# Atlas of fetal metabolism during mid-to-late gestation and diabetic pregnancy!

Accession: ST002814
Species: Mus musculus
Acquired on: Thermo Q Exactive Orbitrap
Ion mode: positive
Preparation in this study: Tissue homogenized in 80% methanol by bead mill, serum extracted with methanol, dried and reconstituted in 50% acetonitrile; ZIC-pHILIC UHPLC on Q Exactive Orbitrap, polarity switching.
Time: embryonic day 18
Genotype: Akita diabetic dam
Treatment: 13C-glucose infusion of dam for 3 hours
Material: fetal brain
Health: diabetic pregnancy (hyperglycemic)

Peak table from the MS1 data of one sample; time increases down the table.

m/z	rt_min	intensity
816.7840	16.69	3.1e4
670.8015	16.69	2.5e4
128.9585	16.69	2.1e4
147.9979	16.69	2.1e4
84.9117	16.69	2.1e4
128.9483	16.69	1.9e4
900.7661	16.69	1.9e4
128.9574	16.69	1.5e4
692.7837	16.69	1.4e4
168.9699	16.69	1.3e4
608.7989	16.69	1.2e4
609.8321	16.69	1.0e4
165.0119	16.69	8.8e3
143.9846	16.69	8.4e3
104.0086	16.69	7.3e3
290.8835	16.75	1.1e5
334.8731	16.75	9.5e4
396.8734	16.75	6.7e4
542.8560	16.75	6.6e4
356.8549	16.75	5.0e4
648.8198	16.75	4.5e4
564.8379	16.75	4.1e4
374.8915	16.75	4.1e4
418.8555	16.75	3.6e4
502.8375	16.75	3.2e4
396.8475	16.75	3.1e4
480.8556	16.75	3.1e4
268.9016	16.75	2.8e4
626.8380	16.75	2.6e4
440.8377	16.75	2.3e4
462.8192	16.75	2.2e4
586.8196	16.75	2.1e4
710.8196	16.75	2.0e4
458.8736	16.75	2.0e4
252.8893	16.75	1.8e4
224.9120	16.75	1.8e4
656.8051	16.75	1.2e4
86.9091	16.75	8.9e3
250.8911	16.80	2.5e5
312.8912	16.80	1.4e5
228.9093	16.80	8.0e4
290.9094	16.80	7.5e4
350.8471	16.80	6.9e4
558.8299	16.80	5.3e4
186.9178	16.80	4.8e4
412.8473	16.80	4.6e4
144.9730	16.80	4.0e4
144.9078	16.80	3.8e4
580.8116	16.80	3.7e4
372.8288	16.80	3.2e4
212.1747	16.80	2.7e4
144.8806	16.80	2.6e4
144.9226	16.80	2.5e4
144.9213	16.80	2.3e4
496.8295	16.80	2.2e4
218.8954	16.80	8.9e3
266.8650	16.86	2.3e5
328.8652	16.86	1.2e5
306.8575	16.86	7.4e4
574.8037	16.86	5.0e4
268.8631	16.86	3.4e4
612.7594	16.86	3.3e4
390.8654	16.86	3.2e4
272.0323	16.86	2.3e4
474.8476	16.86	2.1e4
284.8754	16.86	1.7e4
144.9333	16.86	1.7e4
330.8627	16.86	1.5e4
308.8813	16.86	1.4e4
202.9173	16.86	1.2e4
228.0063	16.86	1.1e4
78.9486	16.86	9.6e3
144.9039	16.86	8.4e3
200.9348	16.86	8.4e3
122.9455	16.91	2.2e5
306.8833	16.91	9.1e4
202.8917	16.91	8.8e4
244.8832	16.91	7.9e4
80.9543	16.91	6.9e4
322.8314	16.91	6.0e4
366.8211	16.91	5.7e4
590.7778	16.91	5.4e4
428.8214	16.91	5.2e4
284.8371	16.91	5.1e4
628.7337	16.91	3.7e4
346.8370	16.91	2.7e4
528.7779	16.91	2.3e4
490.8216	16.91	2.2e4
592.7756	16.91	1.7e4
124.9437	16.91	1.6e4
812.6699	16.91	1.6e4
466.7774	16.91	1.5e4
404.7770	16.91	1.4e4
246.8815	16.91	1.2e4
566.7329	16.91	1.1e4
160.8924	16.91	9.5e3
200.1834	16.91	6.7e3
282.8390	16.97	2.4e5
344.8392	16.97	1.3e5
444.7952	16.97	6.1e4
382.7950	16.97	5.7e4
338.8054	16.97	4.1e4
406.8396	16.97	3.9e4
506.7956	16.97	3.4e4
124.0969	16.97	2.8e4
728.6892	16.97	2.7e4
608.7498	16.97	2.5e4
446.7931	16.97	1.9e4
806.6637	16.97	1.9e4
828.6454	16.97	1.8e4
690.7333	16.97	1.7e4
384.7928	16.97	1.5e4
482.7517	16.97	1.4e4
928.6015	16.97	1.4e4
766.6441	16.97	1.2e4
340.8036	16.97	1.2e4
675.7065	16.97	1.2e4
78.9375	16.97	1.1e4
866.5987	16.97	1.1e4
508.7934	16.97	1.1e4
546.7496	16.97	1.1e4
694.6837	16.97	8.4e3
718.6964	16.97	6.9e3
360.8130	17.03	2.0e5
322.8573	17.03	1.9e5
218.8656	17.03	1.2e5
300.8109	17.03	8.1e4
422.8134	17.03	7.7e4
606.7516	17.03	6.4e4
176.9358	17.03	4.6e4
644.7074	17.03	4.4e4
176.8482	17.03	4.0e4
160.9232	17.03	3.9e4
94.9540	17.03	3.9e4
160.8468	17.03	3.9e4
160.9541	17.03	3.8e4
324.8551	17.03	3.8e4
94.9398	17.03	3.7e4
744.6632	17.03	3.2e4
544.7515	17.03	2.8e4
94.9192	17.03	2.7e4
222.9014	17.03	2.7e4
164.8974	17.03	2.5e4
706.7071	17.03	2.5e4
424.8114	17.03	2.1e4
94.9268	17.03	2.1e4
646.7057	17.03	1.9e4
746.6621	17.03	1.8e4
420.7509	17.03	1.5e4
160.9069	17.03	1.5e4
634.7157	17.03	1.3e4
782.6179	17.03	1.3e4
708.7055	17.03	1.1e4
702.6715	17.03	1.1e4
784.6491	17.03	1.1e4
653.6931	17.03	1.1e4
160.9101	17.03	1.1e4
652.6925	17.03	1.1e4
882.5738	17.03	1.1e4
81.9883	17.03	1.1e4
351.0983	17.03	1.1e4
176.8426	17.03	1.0e4
808.6624	17.03	1.0e4
250.1548	17.03	1.0e4
249.9464	17.03	9.7e3
78.9639	17.03	9.0e3
775.6622	17.03	7.5e3
338.8312	17.09	2.7e5
232.8414	17.09	2.4e5
376.7870	17.09	1.7e5
238.8753	17.09	1.7e5
314.7867	17.09	1.6e5
278.8291	17.09	1.4e5
288.0062	17.09	1.2e5
438.7873	17.09	1.1e5
243.9802	17.09	9.1e4
460.7691	17.09	8.7e4
622.7256	17.09	8.6e4
79.9902	17.09	7.8e4
180.8712	17.09	7.5e4
234.8395	17.09	7.4e4
340.8291	17.09	7.4e4
476.7432	17.09	7.0e4
522.7696	17.09	6.3e4
378.7849	17.09	5.8e4
316.7847	17.09	5.8e4
638.6992	17.09	5.7e4
198.9226	17.09	5.7e4
398.7691	17.09	5.7e4
660.6813	17.09	5.4e4
538.7434	17.09	5.4e4
362.8109	17.09	4.9e4
240.8733	17.09	3.8e4
232.0400	17.09	3.7e4
354.7791	17.09	3.7e4
560.7254	17.09	3.6e4
760.6373	17.09	3.6e4
440.7853	17.09	3.5e4
462.7671	17.09	3.3e4
640.6980	17.09	3.1e4
160.8782	17.09	3.1e4
722.6805	17.09	3.0e4
414.7433	17.09	2.9e4
478.7414	17.09	2.8e4
524.7679	17.09	2.5e4
160.9081	17.09	2.5e4
153.9576	17.09	2.5e4
370.7534	17.09	2.4e4
822.6373	17.09	2.3e4
576.6989	17.09	2.2e4
676.6553	17.09	2.2e4
844.6193	17.09	2.1e4
944.5758	17.09	2.0e4
400.7672	17.09	1.7e4
98.9262	17.09	1.7e4
724.6798	17.09	1.7e4
678.6532	17.09	1.6e4
692.6818	17.09	1.4e4
245.9786	17.09	1.4e4
562.7234	17.09	1.4e4
280.8273	17.09	1.4e4
416.7412	17.09	1.4e4
598.6804	17.09	1.3e4
838.6105	17.09	1.3e4
946.5742	17.09	1.3e4
498.7248	17.09	1.3e4
578.6969	17.09	1.2e4
683.6936	17.09	1.1e4
682.6625	17.09	1.1e4
112.9314	17.09	1.0e4
178.8099	17.09	1.0e4
332.1614	17.09	1.0e4
703.6710	17.09	1.0e4
436.7243	17.09	9.8e3
684.6929	17.09	9.5e3
698.6363	17.09	9.4e3
160.9288	17.09	9.4e3
220.8637	17.09	8.6e3
350.0063	17.09	8.2e3
591.7245	17.09	7.2e3
833.6264	17.09	6.3e3
277.0943	17.15	5.9e4
176.8511	17.15	4.0e4
137.9801	17.15	3.8e4
176.9386	17.15	3.1e4
160.8805	17.15	3.0e4
94.9412	17.15	2.9e4
540.7416	17.15	2.2e4
421.1726	17.15	2.0e4
860.5937	17.15	1.8e4
740.6542	17.15	1.4e4
176.8651	17.15	1.4e4
633.7160	17.15	1.3e4
824.6367	17.15	1.3e4
862.5924	17.15	1.2e4
776.6098	17.15	1.2e4
734.6707	17.15	1.1e4
611.7023	17.15	9.8e3
260.8984	17.15	9.7e3
733.6714	17.15	9.6e3
776.6626	17.15	9.4e3
552.7376	17.15	8.2e3
139.9778	17.15	7.4e3
118.0504	17.15	7.0e3
94.9203	17.20	3.0e4
212.0591	17.20	3.0e4
94.9550	17.20	2.7e4
157.9794	17.20	1.2e4
582.7071	17.20	1.1e4
798.5915	17.20	1.0e4
695.6840	17.20	8.9e3
200.9209	17.20	8.6e3
351.1307	17.20	7.8e3
89.0690	17.20	7.4e3
118.0725	17.20	6.9e3
212.1031	17.26	1.6e4
160.8478	17.32	7.9e3
236.0732	17.32	5.5e3
645.7068	17.38	8.4e3
630.7323	17.38	6.9e3
118.1004	17.38	6.9e3
574.8038	17.38	6.6e3
830.6436	17.38	5.2e3
183.1014	17.44	5.7e3
213.0941	17.56	1.8e4
376.8017	17.56	5.5e3
198.1233	17.56	5.4e3
248.1697	17.56	4.6e3
148.0966	17.61	6.6e3
250.0398	17.61	6.1e3
118.0820	17.61	4.4e3
165.1132	17.61	4.1e3
740.6538	17.67	7.7e3
838.6111	17.67	7.6e3
776.6110	17.67	6.8e3
578.6966	17.67	6.7e3
280.2628	17.67	4.0e3
216.9089	17.73	1.3e4
454.7237	17.73	1.3e4
418.7552	17.73	1.0e4
440.7466	17.73	6.5e3
256.8625	17.73	4.2e3
172.9192	17.78	2.9e4
234.8653	17.78	2.7e4
254.8644	17.78	2.2e4
336.8098	17.78	1.8e4
290.8315	17.78	1.8e4
332.7881	17.78	1.4e4
372.7774	17.78	1.4e4
374.7749	17.78	7.7e3
292.8297	17.78	7.6e3
536.6688	17.78	7.1e3
402.7813	17.78	6.9e3
212.0703	17.78	6.8e3
238.1795	17.78	6.4e3
387.9622	17.78	6.2e3
456.7200	17.78	6.2e3
280.8438	17.78	5.7e3
147.1684	17.78	5.1e3
522.6908	17.78	4.9e3
414.7882	17.78	4.8e3
228.8849	17.78	4.6e3
113.0712	17.78	4.6e3
250.8429	17.84	2.9e4
438.7495	17.84	1.5e4
320.8361	17.84	1.4e4
236.8630	17.84	1.1e4
520.6934	17.84	1.1e4
212.1374	17.84	1.0e4
235.9028	17.84	7.9e3
129.0658	17.84	5.0e3
185.1170	17.84	4.7e3
194.8768	17.90	3.7e4
152.9200	17.90	3.5e4
274.8578	17.90	2.3e4
238.8907	17.90	2.0e4
316.8147	17.90	1.9e4
356.8030	17.90	1.8e4
212.8516	17.90	1.2e4
422.7751	17.90	1.0e4
250.8965	17.90	9.9e3
410.8185	17.90	9.8e3
332.8410	17.90	9.7e3
154.9177	17.90	9.6e3
276.8555	17.90	7.9e3
358.8008	17.90	7.3e3
117.0660	17.90	6.2e3
252.8406	17.90	6.1e3
282.8802	17.90	5.3e3
177.0545	17.90	4.6e3
240.1704	17.90	4.0e3
171.1203	17.90	3.9e3
218.8913	17.96	3.9e4
220.8894	17.96	1.2e4
196.8782	17.96	1.1e4
174.8958	17.96	1.0e4
316.8673	17.96	6.9e3
212.9115	17.96	5.3e3
342.8266	17.96	4.9e3
220.1773	17.96	4.3e3
234.8694	18.01	2.9e4
258.8839	18.01	1.9e4
300.8409	18.01	1.5e4
394.8452	18.01	1.0e4
235.9565	18.01	1.0e4
372.8628	18.01	7.8e3
212.9406	18.01	7.1e3
406.8007	18.01	6.8e3
244.9248	18.01	6.8e3
209.0686	18.07	7.4e4
142.0264	18.07	3.5e4
178.9028	18.07	3.1e4
136.9461	18.07	3.0e4
156.9453	18.07	2.1e4
289.9334	18.07	1.6e4
219.9292	18.07	1.5e4
158.9218	18.07	1.3e4
211.9569	18.07	1.3e4
222.9168	18.07	1.2e4
290.9172	18.07	1.1e4
356.8890	18.07	1.1e4
234.9224	18.07	1.0e4
218.0421	18.07	9.3e3
308.8813	18.07	6.5e3
138.9438	18.07	6.5e3
454.8120	18.07	6.2e3
228.0064	18.07	5.1e3
322.9017	18.07	4.8e3
350.8473	18.07	4.6e3
138.9809	18.07	4.5e3
206.1022	18.07	4.2e3
313.9330	18.07	4.2e3
184.9198	18.13	5.1e4
202.9177	18.13	3.5e4
242.9100	18.13	1.5e4
250.8911	18.13	1.1e4
312.8993	18.13	1.1e4
180.9039	18.13	8.5e3
367.9106	18.13	8.1e3
438.8384	18.13	7.9e3
